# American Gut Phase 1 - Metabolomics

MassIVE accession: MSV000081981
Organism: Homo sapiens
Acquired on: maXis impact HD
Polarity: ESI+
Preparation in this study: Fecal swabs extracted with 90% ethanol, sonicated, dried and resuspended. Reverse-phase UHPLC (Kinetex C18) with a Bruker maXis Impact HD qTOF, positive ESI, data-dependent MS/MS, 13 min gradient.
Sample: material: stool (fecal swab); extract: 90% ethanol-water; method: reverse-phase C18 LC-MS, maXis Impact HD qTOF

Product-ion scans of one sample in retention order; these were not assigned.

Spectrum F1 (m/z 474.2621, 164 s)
  87.0434|3
  89.0596|41
  103.0393|3
  133.0860|43
  177.1122|21
  221.1381|7
  265.1643|3
  415.2554|3
  459.2797|100
  460.2826|14

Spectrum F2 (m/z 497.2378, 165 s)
  437.2349|13
  495.2409|100
  497.2411|10

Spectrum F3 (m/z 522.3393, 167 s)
  89.0597|46
  133.0862|44
  134.0888|4
  177.1124|22
  221.1385|7
  265.1646|4
  309.1914|3
  459.2784|3
  503.3064|100
  504.3097|22
  505.3114|6
  520.3328|89
  522.3376|6

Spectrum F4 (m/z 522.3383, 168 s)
  89.0597|48
  133.0860|51
  177.1123|24
  221.1385|8
  265.1644|4
  271.1307|5
  309.1897|3
  503.3063|100
  504.3091|23
  505.3105|6
  520.3328|93
  522.3378|5

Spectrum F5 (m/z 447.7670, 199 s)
  89.0599|78
  133.0861|100
  144.0787|22
  166.0913|32
  177.1125|40
  188.1039|37
  210.1174|20
  221.1389|15
  232.1293|26
  254.1429|24
  428.2607|29
  436.7773|16
  439.2549|63
  439.7549|24

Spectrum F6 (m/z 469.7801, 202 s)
  89.0595|100
  102.0674|18
  133.0857|93
  166.0908|33
  177.1129|33
  188.1050|25
  210.1157|38
  232.1330|38
  243.1565|17
  254.1456|18
  458.7856|20
  459.2899|19
  461.2696|42
  461.7677|38

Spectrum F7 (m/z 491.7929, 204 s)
  89.0598|80
  133.0857|100
  144.0790|26
  166.0906|27
  177.1124|35
  188.1032|24
  210.1165|19
  221.1382|25
  232.1299|17
  472.7921|16
  480.8044|22
  481.3095|17
  483.2831|50
  483.7789|25

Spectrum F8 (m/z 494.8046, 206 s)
  80.0557|9
  87.0428|8
  89.0594|100
  102.0694|14
  124.0808|18
  131.0738|11
  133.0857|98
  146.0944|14
  155.0999|26
  177.1125|61
  199.1248|27
  221.1395|29
  243.1578|9
  309.1941|7

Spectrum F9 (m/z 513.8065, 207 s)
  89.0598|96
  133.0854|100
  166.0908|41
  177.1117|64
  188.1051|37
  210.1176|46
  232.1295|43
  254.1439|23
  265.1676|22
  502.8146|42
  503.3164|29
  505.2946|95
  505.7940|54
  513.8039|68

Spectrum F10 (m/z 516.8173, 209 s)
  89.0599|92
  102.0663|13
  111.0735|8
  124.0813|29
  133.0857|100
  146.0953|9
  155.1000|40
  168.1083|12
  177.1117|64
  199.1261|41
  221.1392|29
  243.1492|12
  265.1630|12
  509.8050|8

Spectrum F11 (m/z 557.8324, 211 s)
  89.0596|68
  133.0860|85
  166.0905|26
  177.1128|50
  188.1049|29
  221.1376|23
  232.1290|35
  254.1400|27
  276.1566|21
  546.8420|38
  547.3459|26
  549.3223|77
  549.8191|59
  557.8295|100

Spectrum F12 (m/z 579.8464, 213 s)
  89.0593|72
  133.0853|100
  166.0917|20
  177.1125|56
  188.1040|23
  232.1314|21
  254.1452|20
  568.8548|33
  569.3564|33
  571.3318|74
  571.8370|44
  572.3330|24
  577.3698|29
  579.8458|94

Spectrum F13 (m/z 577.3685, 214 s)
  80.0563|15
  87.0455|12
  89.0604|66
  103.0402|18
  133.0861|100
  177.1133|44
  210.1181|11
  232.1320|13
  568.8557|38
  569.3586|30
  571.3376|46
  571.8336|20
  575.3188|19
  577.3668|25

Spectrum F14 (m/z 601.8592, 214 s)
  89.0598|93
  133.0855|91
  155.0997|16
  166.0882|16
  177.1117|33
  188.1020|18
  221.1411|18
  276.1577|18
  590.8748|31
  591.3720|36
  593.3494|66
  593.8474|35
  599.3752|16
  601.8578|100

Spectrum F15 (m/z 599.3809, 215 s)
  89.0607|70
  124.0828|15
  133.0859|100
  144.0768|27
  177.1118|53
  188.1070|16
  221.1403|18
  232.1327|21
  254.1441|23
  590.8703|56
  591.3699|38
  593.3449|51
  593.8504|28
  599.3815|41

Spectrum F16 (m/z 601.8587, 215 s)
  89.0596|62
  133.0877|57
  144.0785|15
  166.0909|14
  177.1113|44
  188.1036|13
  221.1359|14
  590.8701|25
  591.3727|28
  593.3461|38
  593.8490|23
  599.3812|29
  599.8805|30
  601.8567|100

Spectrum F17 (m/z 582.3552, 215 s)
  80.0543|14
  87.0409|11
  89.0599|68
  133.0860|100
  134.0907|11
  155.1001|26
  175.0957|9
  177.1129|46
  199.1249|16
  221.1392|38
  243.1537|24
  265.1637|12
  287.1833|9
  579.8532|12

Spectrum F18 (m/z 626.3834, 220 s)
  89.0602|20
  102.0683|7
  133.0871|32
  177.1129|13
  221.1398|9
  245.9345|6
  246.9390|8
  269.9405|6
  289.9418|7
  351.9617|6
  541.0118|10
  622.0295|10
  623.0336|100
  624.0372|31

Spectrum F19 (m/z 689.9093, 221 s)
  89.0610|100
  113.0609|12
  133.0860|73
  144.0792|11
  166.0874|16
  177.1106|37
  221.1367|21
  457.7860|13
  678.9236|21
  679.4169|14
  681.4067|24
  687.4297|81
  687.9297|30
  689.9132|64

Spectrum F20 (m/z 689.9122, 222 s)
  89.0597|43
  133.0853|79
  145.0788|20
  177.1098|55
  188.1048|28
  221.1400|26
  287.1497|15
  678.9255|24
  679.9241|25
  681.4099|20
  681.8955|27
  687.4312|69
  687.9371|45
  689.9163|100

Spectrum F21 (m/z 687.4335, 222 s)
  87.0429|15
  89.0588|63
  117.0907|19
  133.0861|100
  144.0796|12
  166.0915|13
  177.1114|27
  254.1526|14
  558.3378|13
  678.9139|22
  679.4205|25
  681.8951|35
  685.3613|14
  687.4283|48

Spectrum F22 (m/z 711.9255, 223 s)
  80.0532|11
  89.0600|33
  133.0858|55
  177.1129|31
  180.1064|11
  188.0994|16
  193.0484|10
  325.1276|9
  701.4334|24
  703.9178|9
  706.3655|10
  709.4481|43
  709.9438|33
  711.9212|100

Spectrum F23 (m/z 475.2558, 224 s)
  89.0604|26
  102.0682|5
  133.0858|20
  155.0995|4
  166.0897|7
  177.1127|24
  178.1172|4
  188.1044|4
  199.1206|6
  210.1093|4
  221.1398|9
  246.9126|4
  473.2516|5
  475.2494|100

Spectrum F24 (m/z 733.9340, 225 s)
  89.0602|69
  121.1024|11
  133.0859|65
  177.1134|12
  221.1396|19
  487.2860|11
  723.4755|10
  723.9497|18
  730.4935|11
  731.3124|14
  731.4603|47
  731.5059|13
  731.9594|38
  733.9390|100

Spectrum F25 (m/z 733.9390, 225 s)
  89.0603|38
  133.0861|52
  134.0894|16
  177.1112|31
  178.1176|13
  193.0515|15
  254.1435|13
  327.1998|13
  722.9494|20
  723.4431|13
  725.9250|19
  731.4645|58
  731.9516|47
  733.9327|100

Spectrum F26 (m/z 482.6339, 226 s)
  80.0570|20
  89.0594|100
  102.0676|31
  124.0815|31
  133.0852|83
  144.0774|34
  146.0941|17
  177.1128|72
  199.1266|23
  215.1282|27
  221.1397|20
  232.1298|18
  265.1623|15
  435.6619|23

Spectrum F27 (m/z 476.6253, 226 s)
  80.0557|12
  87.0426|25
  89.0600|86
  102.0706|23
  124.0829|23
  131.0698|11
  133.0859|100
  146.0977|16
  155.0999|49
  177.1127|72
  199.1245|20
  209.1377|12
  221.1384|20
  422.3712|12

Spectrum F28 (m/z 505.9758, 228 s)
  89.0600|100
  102.0662|29
  103.0403|11
  117.0876|12
  124.0807|21
  133.0856|81
  134.0910|21
  155.1009|33
  168.1045|27
  177.0938|12
  177.1137|47
  221.1373|20
  243.1537|15
  254.1451|13

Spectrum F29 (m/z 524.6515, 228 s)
  89.0600|78
  102.0684|22
  133.0855|100
  144.0774|15
  146.0935|16
  155.0974|13
  166.0927|22
  168.1054|18
  175.0967|13
  177.1160|34
  178.1185|13
  199.1253|19
  215.1252|14
  221.1348|29

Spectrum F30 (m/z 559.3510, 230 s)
  89.0600|11
  125.0969|5
  133.0875|9
  197.1178|5
  215.1279|100
  216.1335|7
  259.1572|13
  303.1789|7
  347.2064|6
  523.3072|17
  524.3202|7
  541.3264|17
  542.3321|5
  559.3532|11

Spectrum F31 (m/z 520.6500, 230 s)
  89.0605|89
  91.0634|14
  102.0673|21
  121.0629|11
  124.0798|38
  133.0853|100
  134.0760|11
  155.0985|33
  177.1110|70
  178.1174|16
  181.0374|12
  190.1155|15
  221.1384|25
  398.2782|15

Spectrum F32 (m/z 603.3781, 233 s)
  89.0585|10
  133.0859|10
  197.1189|9
  215.1279|100
  216.1313|9
  259.1548|12
  301.1545|8
  303.1805|13
  347.2025|6
  567.3348|11
  568.3446|7
  585.3491|14
  586.3493|6
  603.3789|24

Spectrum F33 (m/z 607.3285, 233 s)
  133.0851|2
  180.1036|3
  181.1069|1
  210.1160|1
  215.1261|2
  301.1131|1
  301.1518|3
  302.1602|1
  303.1715|5
  518.9188|1
  604.3771|2
  605.2756|1
  605.3816|1
  607.3304|100

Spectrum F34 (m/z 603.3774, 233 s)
  89.0602|13
  133.0838|13
  197.1202|5
  215.1273|100
  216.1299|7
  254.1418|4
  259.1586|8
  303.1777|13
  347.2002|6
  567.3381|13
  568.3463|5
  585.3499|11
  586.3580|7
  603.3731|14

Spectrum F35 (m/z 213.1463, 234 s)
  83.0859|7
  89.0628|8
  133.9323|8
  139.0753|6
  143.9995|10
  149.0674|10
  161.1314|7
  167.0549|9
  184.0572|12
  185.0200|6
  200.0980|7
  213.1460|100

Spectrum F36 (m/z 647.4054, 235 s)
  89.0571|3
  133.0843|8
  197.1161|3
  215.1285|100
  216.1319|7
  241.1435|4
  259.1564|16
  303.1776|13
  347.2071|5
  611.3669|12
  612.3632|4
  629.3719|12
  630.3837|3
  647.4092|30

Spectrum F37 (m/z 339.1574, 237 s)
  90.0553|8
  110.1054|9
  117.0686|8
  172.1448|15
  174.9545|9
  214.9565|11
  215.1278|14
  234.9844|9
  235.0755|8
  259.0735|9
  299.0749|9
  326.1453|8
  337.1235|15
  339.1577|100

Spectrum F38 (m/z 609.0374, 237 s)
  89.0608|49
  124.0772|13
  126.0890|14
  133.0862|64
  155.1031|12
  175.0974|18
  177.1180|17
  180.1027|100
  221.1405|37
  301.1508|14
  303.1332|13
  303.1714|32
  600.3549|14
  607.3140|27

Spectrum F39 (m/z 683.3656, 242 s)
  133.0867|18
  177.1115|23
  178.0862|19
  192.1036|23
  194.1170|54
  204.1013|20
  266.1014|81
  267.1096|30
  303.1696|100
  319.2011|35
  391.1888|61
  392.2032|19
  470.2826|19
  683.3680|25

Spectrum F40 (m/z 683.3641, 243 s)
  176.1041|11
  178.0857|14
  194.1130|14
  204.0996|20
  220.1015|15
  222.1089|8
  266.1026|100
  303.1701|36
  319.1995|8
  329.1804|17
  391.1862|43
  392.1926|11
  470.2708|9
  683.3589|14

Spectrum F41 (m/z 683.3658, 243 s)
  176.1063|12
  194.1189|35
  204.1005|27
  220.0981|19
  266.1013|70
  267.1083|25
  293.1852|28
  303.1699|55
  319.2049|27
  329.1867|19
  345.1779|10
  391.1854|100
  392.1877|16
  683.3663|32

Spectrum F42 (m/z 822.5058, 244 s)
  87.0471|10
  89.0590|15
  133.0875|14
  177.1122|8
  215.1281|100
  253.1577|8
  259.1589|24
  260.1577|14
  303.1800|25
  373.1250|9
  391.2270|12
  501.2829|8
  806.4886|15
  822.5154|93

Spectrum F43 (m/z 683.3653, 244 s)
  194.1183|23
  204.1019|28
  220.0954|18
  222.1126|10
  266.1021|100
  267.1057|19
  293.1861|32
  303.1705|68
  304.1685|10
  319.2071|18
  329.1878|13
  391.1839|92
  392.1872|23
  683.3589|16

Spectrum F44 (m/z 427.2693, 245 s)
  117.0740|10
  117.0877|15
  121.0779|11
  175.1319|24
  230.0565|10
  284.1497|10
  298.1715|11
  301.1893|12
  305.1247|11
  365.1559|17
  425.1752|58
  425.2221|15
  425.3042|18
  427.2670|100

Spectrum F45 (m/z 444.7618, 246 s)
  117.0863|27
  133.0897|25
  175.1355|56
  189.1142|49
  215.1248|100
  216.1345|27
  351.1811|28
  384.2065|30
  423.0126|29
  425.3081|66
  426.3105|35
  429.1359|34
  432.8876|28
  443.2298|65

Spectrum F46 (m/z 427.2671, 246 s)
  89.0597|15
  121.0783|11
  133.0831|7
  155.1049|7
  175.1324|7
  286.1331|6
  305.1385|10
  314.1505|6
  365.1582|24
  366.1606|8
  425.1779|71
  425.2448|7
  425.2863|10
  427.2682|100

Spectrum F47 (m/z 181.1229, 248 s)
  107.0492|8
  107.0820|12
  115.9785|10
  116.9057|5
  135.1199|23
  139.0791|8
  152.9442|11
  157.0193|6
  159.0064|6
  159.9713|13
  163.0301|6
  181.1200|100

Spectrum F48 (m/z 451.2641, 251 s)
  95.0838|10
  120.0796|11
  124.0145|15
  191.1327|12
  201.0942|11
  210.1497|15
  229.0361|11
  244.1362|11
  249.1870|10
  283.1715|11
  370.8100|13
  381.2001|12
  449.3042|10
  451.2656|100

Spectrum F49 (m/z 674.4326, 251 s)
  89.0600|13
  120.0791|9
  133.0890|20
  140.0695|8
  151.1168|17
  177.1080|12
  199.1322|85
  200.1351|17
  221.1426|11
  276.1578|10
  478.5369|10
  639.3900|25
  641.3309|11
  674.4262|100

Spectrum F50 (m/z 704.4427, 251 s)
  119.9941|13
  229.1440|100
  273.1771|15
  325.1659|14
  384.1641|16
  429.1195|12
  450.2650|13
  644.0056|17
  647.3795|12
  661.4229|13
  671.3403|19
  687.3380|16
  702.3808|25
  704.4349|72

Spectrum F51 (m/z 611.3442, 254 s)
  89.0601|18
  134.0586|14
  150.0910|57
  164.0732|17
  168.1021|55
  169.1041|23
  186.0985|15
  237.1459|13
  275.1052|15
  275.1780|52
  293.1860|100
  301.1618|25
  608.9010|14
  611.3494|95

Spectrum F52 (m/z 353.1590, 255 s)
  96.0602|7
  149.0881|7
  222.1109|6
  235.1332|16
  237.1023|9
  250.9485|7
  277.1602|6
  293.1346|13
  294.1389|12
  305.0151|7
  327.0249|7
  351.1839|12
  351.2393|10
  353.1606|100

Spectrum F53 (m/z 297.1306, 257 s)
  89.0564|6
  95.0853|13
  101.1125|11
  109.0637|7
  203.9014|7
  215.1229|7
  235.7886|9
  237.0835|7
  273.1364|7
  275.9304|7
  277.2242|8
  295.1530|18
  295.2071|7
  297.1336|100

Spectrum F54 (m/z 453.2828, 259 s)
  117.0700|6
  129.0976|8
  132.0524|6
  141.0748|7
  195.0956|7
  198.0828|7
  202.0795|6
  293.1804|10
  330.1606|6
  393.2612|9
  396.0344|5
  407.1473|7
  450.5190|6
  453.2814|100

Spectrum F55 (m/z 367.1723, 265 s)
  81.0696|10
  107.0853|10
  145.0232|9
  152.0541|9
  190.1685|10
  247.1293|18
  279.1540|9
  286.9382|9
  299.9394|13
  307.1489|14
  309.0233|10
  333.2039|9
  365.1943|14
  367.1756|100

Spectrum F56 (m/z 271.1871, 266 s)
  107.0852|9
  147.1188|8
  149.0626|8
  190.9409|7
  229.0925|6
  247.0555|8
  269.1358|7
  271.1859|100

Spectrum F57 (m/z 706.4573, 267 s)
  133.0878|12
  143.1082|67
  159.1151|9
  209.1375|10
  221.1389|10
  273.1205|9
  326.1530|9
  563.7054|11
  599.9934|9
  689.4329|19
  690.4449|9
  704.3943|16
  704.9016|12
  706.4503|100

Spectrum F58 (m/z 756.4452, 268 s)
  198.9608|30
  255.1790|29
  274.9354|27
  283.1696|27
  397.1770|40
  399.2514|29
  434.9915|33
  450.2224|27
  467.2184|31
  524.2571|30
  553.7966|31
  595.3625|35
  737.9156|31
  756.4441|100

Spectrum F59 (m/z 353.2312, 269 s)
  120.9275|7
  123.0810|5
  141.0881|5
  176.9411|5
  208.1696|6
  211.0715|4
  245.1327|5
  263.8495|5
  271.1684|5
  299.9935|5
  320.9594|5
  335.2163|7
  345.1174|4
  353.2299|100

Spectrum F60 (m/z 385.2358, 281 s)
  81.0686|9
  101.0597|14
  143.0883|18
  213.1269|15
  256.9658|10
  293.9079|13
  301.1681|11
  323.1549|20
  351.1614|14
  357.1606|11
  367.2325|13
  369.0475|12
  383.1686|53
  385.2348|100

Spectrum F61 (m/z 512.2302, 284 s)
  85.1081|12
  143.1041|15
  261.1282|13
  281.1485|13
  311.9626|13
  328.3568|12
  443.2136|24
  461.2216|100
  462.2245|53
  463.2237|13
  479.2219|15
  489.2176|44
  490.2115|15
  509.2500|13

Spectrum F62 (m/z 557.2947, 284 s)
  117.0899|27
  146.0914|21
  227.1908|13
  232.1127|14
  233.1760|14
  241.1794|21
  335.2132|12
  349.2626|14
  461.6843|12
  518.2665|15
  524.2193|12
  541.3905|30
  544.6116|15
  557.3003|100

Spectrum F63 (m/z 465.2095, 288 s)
  145.1015|9
  147.0725|10
  175.1336|10
  182.8086|7
  265.1744|7
  269.1400|10
  325.2006|10
  345.1405|8
  358.1511|9
  384.4296|9
  405.1906|14
  407.1979|18
  428.2836|9
  465.2141|100

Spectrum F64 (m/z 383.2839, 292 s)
  171.1383|100
  172.1424|11
  365.2543|13

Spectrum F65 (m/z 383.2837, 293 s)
  171.1382|100
  172.1424|13
  365.2536|11

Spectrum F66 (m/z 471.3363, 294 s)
  89.0593|3
  133.0858|4
  171.1385|100
  172.1413|9
  453.3065|15
  454.3101|4
  469.2067|4
  471.3363|4

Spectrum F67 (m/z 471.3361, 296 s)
  133.0867|4
  171.1383|100
  172.1412|11
  453.3056|17
  454.3105|4
  471.3362|4

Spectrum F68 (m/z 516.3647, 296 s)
  89.0596|5
  133.0855|5
  171.1382|100
  172.1419|12
  497.3318|20
  498.3362|4
  514.3592|22

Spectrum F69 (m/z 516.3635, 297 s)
  89.0598|4
  133.0858|5
  171.1383|100
  172.1423|10
  497.3325|17
  498.3357|4
  514.3586|20

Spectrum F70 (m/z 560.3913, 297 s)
  89.0593|4
  133.0858|5
  171.1381|100
  172.1420|11
  541.3578|23
  542.3611|6
  558.3853|53
  560.3904|3

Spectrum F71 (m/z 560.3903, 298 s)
  89.0599|6
  133.0861|5
  171.1384|100
  172.1416|10
  541.3594|25
  542.3623|7
  558.3852|54
  560.3920|3

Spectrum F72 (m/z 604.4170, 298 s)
  89.0600|6
  133.0858|7
  171.1383|100
  172.1424|13
  585.3848|17
  586.3871|5
  602.4114|52
  604.4180|4

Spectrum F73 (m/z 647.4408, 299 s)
  89.0599|7
  133.0859|4
  171.1383|100
  172.1406|8
  177.1123|4
  629.4128|11
  630.4152|4
  647.4421|25

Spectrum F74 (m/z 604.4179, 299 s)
  89.0593|6
  133.0862|6
  171.1382|100
  172.1408|11
  585.3846|16
  586.3915|3
  602.4113|46

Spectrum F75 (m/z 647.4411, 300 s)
  89.0599|7
  133.0856|7
  171.1383|100
  172.1422|11
  629.4119|12
  630.4135|4
  647.4404|21

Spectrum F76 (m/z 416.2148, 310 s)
  119.0856|100
  120.0895|13
  135.0796|14
  391.1460|3
  409.1571|4

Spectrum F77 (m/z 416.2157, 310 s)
  119.0855|100
  120.0887|12
  135.0797|17
  281.1420|4

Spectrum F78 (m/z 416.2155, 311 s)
  119.0856|100
  120.0897|12
  135.0806|19
  409.1568|4

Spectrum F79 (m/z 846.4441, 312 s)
  119.0865|68
  120.0881|16
  129.0540|9
  135.0795|53
  136.0819|7
  215.1279|6
  281.1375|18
  397.2018|8
  415.2112|100
  416.2181|27
  432.2359|27
  433.2445|13
  437.1927|24
  515.2724|6

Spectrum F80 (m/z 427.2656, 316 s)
  121.1015|7
  155.0103|9
  162.1094|8
  211.2033|7
  247.2390|7
  267.1921|10
  285.2427|100
  286.2469|13
  317.2483|7
  343.1277|10
  391.6520|13
  408.2540|23
  425.2597|7
  427.2702|31

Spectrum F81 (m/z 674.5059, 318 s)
  117.0893|33
  133.0835|35
  177.1157|40
  213.1670|33
  233.1742|43
  255.1780|40
  357.1443|63
  359.1394|28
  408.7606|29
  441.2829|29
  524.2667|32
  634.8972|32
  658.4950|35
  674.5019|100

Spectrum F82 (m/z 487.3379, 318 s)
  133.0892|7
  145.1016|8
  149.0925|7
  173.1333|10
  175.1502|11
  189.1658|9
  215.1438|7
  233.1596|8
  237.1508|7
  367.2150|7
  444.1597|8
  485.2688|7
  485.3017|7
  487.3397|100

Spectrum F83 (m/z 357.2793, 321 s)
  103.0747|11
  105.0729|9
  109.1008|7
  141.9980|7
  176.1536|7
  177.1618|10
  181.1200|12
  194.1241|8
  229.1660|8
  233.1964|9
  247.1650|9
  333.1974|11
  355.2479|13
  357.2762|100

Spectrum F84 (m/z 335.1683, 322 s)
  89.0585|8
  95.0866|9
  103.0810|15
  134.0967|12
  198.1577|16
  211.1452|8
  225.0065|9
  227.1985|10
  258.1414|8
  291.1707|11
  297.2372|10
  316.1497|8
  333.2080|10
  335.1633|100

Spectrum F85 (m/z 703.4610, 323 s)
  213.1647|19
  253.2199|17
  337.2555|40
  355.2644|88
  356.2704|36
  357.1450|30
  357.2788|73
  358.2889|42
  371.1624|31
  373.2755|100
  374.2820|34
  405.1609|37
  423.1710|16
  701.3978|17

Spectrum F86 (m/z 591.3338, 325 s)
  109.1060|5
  118.0838|11
  159.1161|5
  177.1140|5
  213.1667|7
  276.1579|5
  512.7256|4
  516.1115|5
  545.3377|5
  546.3170|4
  571.3523|4
  579.4871|6
  589.3262|5
  591.3348|100

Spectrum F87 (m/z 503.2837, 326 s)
  95.0909|4
  119.0873|5
  172.1331|4
  187.1486|4
  231.1759|4
  265.1570|4
  289.1800|3
  387.6534|4
  427.2257|6
  437.1273|4
  438.2179|3
  458.1635|9
  500.3380|3
  503.2849|100

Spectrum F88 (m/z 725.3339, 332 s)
  134.0915|9
  169.1003|9
  243.1757|10
  345.7250|12
  365.2115|10
  371.1530|11
  485.2592|22
  545.2722|11
  605.3140|10
  665.3242|20
  667.3053|21
  723.3437|13
  723.4307|16
  725.3284|100

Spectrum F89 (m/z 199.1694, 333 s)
  81.0673|5
  87.0422|4
  141.1397|7
  158.9634|5
  168.0965|6
  171.0149|6
  186.9889|4
  199.1710|100

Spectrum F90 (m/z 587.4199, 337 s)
  89.0596|4
  133.0861|5
  199.1697|100
  200.1733|13
  569.3906|22
  570.3936|7
  587.4191|17

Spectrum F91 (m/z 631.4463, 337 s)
  89.0593|7
  133.0862|6
  199.1697|100
  200.1736|13
  613.4179|12
  614.4206|4
  631.4471|17
